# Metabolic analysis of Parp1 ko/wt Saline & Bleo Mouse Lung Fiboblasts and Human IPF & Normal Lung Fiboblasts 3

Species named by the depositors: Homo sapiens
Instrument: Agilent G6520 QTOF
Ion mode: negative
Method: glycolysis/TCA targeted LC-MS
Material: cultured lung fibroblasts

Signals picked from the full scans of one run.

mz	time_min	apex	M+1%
586.495	2.49	2.4e4	44
603.474	2.49	1.4e4	40
677.488	2.49	7.0e3	-
668.575	2.49	4.7e3	53
598.500	2.49	4.1e3	-
570.464	2.51	8.1e3	43
413.245	2.51	6.9e3	30
653.492	2.51	6.7e3	-
391.260	2.51	4.8e3	22
967.997	2.51	4.7e3	-
479.219	2.52	4.1e4	29
119.035	2.56	2.6e5	6
966.995	2.56	2.3e4	-
727.992	2.56	1.9e4	-
982.994	2.56	1.9e4	20
581.957	2.56	4.5e3	-
955.972	2.57	4.7e5	18
996.011	2.57	2.3e5	-
939.999	2.57	1.9e4	21
855.976	2.57	1.4e4	18
896.015	2.57	6.5e3	24
827.985	2.57	6.1e3	20
248.971	2.57	3.9e3	-
205.034	2.61	3.9e3	-
530.300	2.62	1.5e4	22
558.330	2.62	5.4e3	34
531.303	2.62	4.2e3	-
997.013	2.64	4.8e4	20
259.097	2.64	3.9e4	15
229.086	2.64	3.3e4	15
153.055	2.64	2.6e4	9
409.310	2.64	1.6e4	29
706.633	2.64	1.5e4	45
596.524	2.64	1.2e4	44
703.549	2.64	9.1e3	-
704.608	2.64	8.8e3	48
151.045	2.64	3.7e3	-
554.344	2.66	5.0e4	29
582.375	2.66	1.7e4	37
816.564	2.66	1.1e4	48
552.329	2.66	5.6e3	31
781.576	2.66	5.2e3	-
761.562	2.67	1.8e4	-
802.572	2.67	1.7e4	49
818.584	2.67	1.5e4	52
804.581	2.67	1.0e4	47
798.546	2.67	7.1e3	51
814.540	2.67	4.2e3	50
792.557	2.69	1.2e5	43
800.557	2.69	9.7e3	52
810.515	2.69	4.6e3	52
774.543	2.71	3.3e5	45
772.528	2.71	2.4e5	49
790.540	2.71	2.3e5	46
776.556	2.71	1.5e5	42
788.524	2.71	9.7e4	50
760.521	2.71	2.3e4	-
770.521	2.71	1.9e4	54
786.511	2.71	1.2e4	52
746.513	2.76	7.2e5	47
748.527	2.77	5.5e5	42
762.509	2.77	2.2e5	47
764.523	2.77	1.6e5	41
734.509	2.77	6.7e3	-
720.496	2.81	5.2e4	-
327.232	2.81	4.2e3	23
722.513	2.82	7.0e5	45
750.542	2.82	4.1e5	43
766.538	2.82	3.2e5	46
738.507	2.82	1.7e5	44
778.571	2.82	6.0e4	43
794.567	2.82	4.8e4	45
303.232	2.82	5.4e3	-
735.512	2.82	3.6e3	-
736.509	2.84	3.6e4	46
726.539	2.86	4.0e4	-
289.107	2.86	1.8e4	18
714.507	2.87	5.1e4	41
698.511	2.87	2.4e4	-
712.496	2.87	5.3e3	46
742.537	2.89	5.4e4	44
700.525	2.91	8.2e4	-
716.521	2.91	6.1e4	42
688.491	2.91	2.0e4	41
754.561	2.91	8.6e3	-
744.549	2.92	3.2e4	42
672.495	2.92	1.3e4	-
674.506	2.96	6.6e3	-
111.019	2.97	3.8e3	-
302.065	2.99	4.4e3	-
498.928	3.01	9.2e3	12
761.560	3.02	6.3e3	-
755.565	3.02	3.6e3	-
735.517	3.06	5.1e3	-
865.501	3.07	1.2e5	55
867.514	3.07	6.8e4	44
728.550	3.07	2.0e4	61
319.117	3.07	3.8e3	22
824.550	3.09	7.5e3	-
841.501	3.11	4.4e4	51
727.536	3.11	2.6e4	-
846.550	3.11	4.4e3	-
701.521	3.12	5.1e4	41
843.515	3.12	2.4e4	48
839.485	3.12	1.3e4	59
134.047	3.12	6.4e3	-
709.490	3.12	5.6e3	51
253.092	3.12	5.4e3	-
819.517	3.14	1.6e5	49
821.531	3.14	8.6e4	43
817.501	3.14	6.2e4	51
713.511	3.14	4.2e3	-
673.480	3.16	4.8e4	45
699.497	3.16	3.4e4	-
281.035	3.16	8.3e3	-
671.464	3.16	6.4e3	-
697.480	3.16	4.3e3	-
675.495	3.17	2.0e4	36
687.498	3.17	8.6e3	-
791.509	3.19	1.8e4	-
815.485	3.19	5.8e3	-
464.312	3.21	8.6e3	-
685.483	3.21	6.5e3	-
279.038	3.22	2.4e4	-
659.468	3.22	1.0e4	47
647.465	3.22	6.0e3	45
244.064	3.22	5.0e3	22
661.479	3.26	6.9e3	39
326.109	3.26	6.0e3	-
243.061	3.27	4.1e4	-
602.451	3.27	9.5e3	41
480.308	3.29	3.6e4	30
524.276	3.29	9.0e3	31
462.298	3.29	7.1e3	-
616.460	3.29	4.9e3	36
526.291	3.29	3.9e3	-
574.449	3.31	2.3e4	39
588.461	3.31	1.4e4	42
436.282	3.32	2.9e4	26
618.475	3.32	1.8e4	42
500.276	3.34	1.3e4	28
478.293	3.34	1.2e4	-
560.434	3.34	4.4e3	47
421.225	3.36	8.8e4	24
604.460	3.36	3.6e4	38
479.309	3.37	6.3e3	-
763.526	3.37	3.7e3	-
465.303	3.41	1.8e5	30
590.445	3.41	1.4e4	-
477.299	3.41	4.4e3	-
825.560	3.41	4.3e3	50
793.503	3.42	2.6e5	48
452.276	3.42	2.8e4	25
795.516	3.44	1.5e5	42
797.530	3.44	6.0e4	41
591.448	3.47	5.1e3	-
769.502	3.49	2.0e5	45
771.515	3.49	9.2e4	-
767.497	3.49	3.3e4	48
773.532	3.51	1.3e5	-
747.517	3.56	1.2e6	44
745.502	3.56	6.9e5	44
743.487	3.56	3.3e4	-
744.506	3.56	1.4e4	-
733.501	3.56	1.3e4	43
761.540	3.56	7.4e3	-
759.516	3.56	5.6e3	-
721.501	3.59	5.4e5	41
719.486	3.59	4.5e5	41
717.475	3.59	1.7e4	44
735.513	3.59	5.5e3	-
707.486	3.61	5.9e3	47
339.199	3.62	1.2e4	22
691.454	3.62	5.2e3	41
791.544	3.62	4.4e3	-
693.469	3.64	5.6e4	40
265.147	3.69	6.8e3	19
325.183	3.71	2.3e4	22
367.356	3.72	1.0e4	27
311.167	3.81	2.5e4	20
365.341	3.81	1.8e4	26
339.325	3.84	5.8e3	30
363.325	3.84	5.6e3	27
171.056	3.89	9.4e3	15
242.077	3.91	7.2e3	-
388.251	3.91	5.7e3	28
134.047	3.91	4.7e3	-
337.310	3.92	9.9e3	26
359.294	3.92	8.8e3	27
297.152	3.92	8.1e3	23
113.023	3.94	4.5e3	-
335.293	3.94	4.2e3	-
362.236	3.94	4.0e3	-
311.294	3.97	1.2e4	22
355.263	3.97	7.7e3	-
357.278	3.99	8.0e3	-
248.971	4.01	4.6e3	-
333.277	4.04	1.0e4	-
309.279	4.06	3.7e4	-
215.032	4.06	3.4e4	8
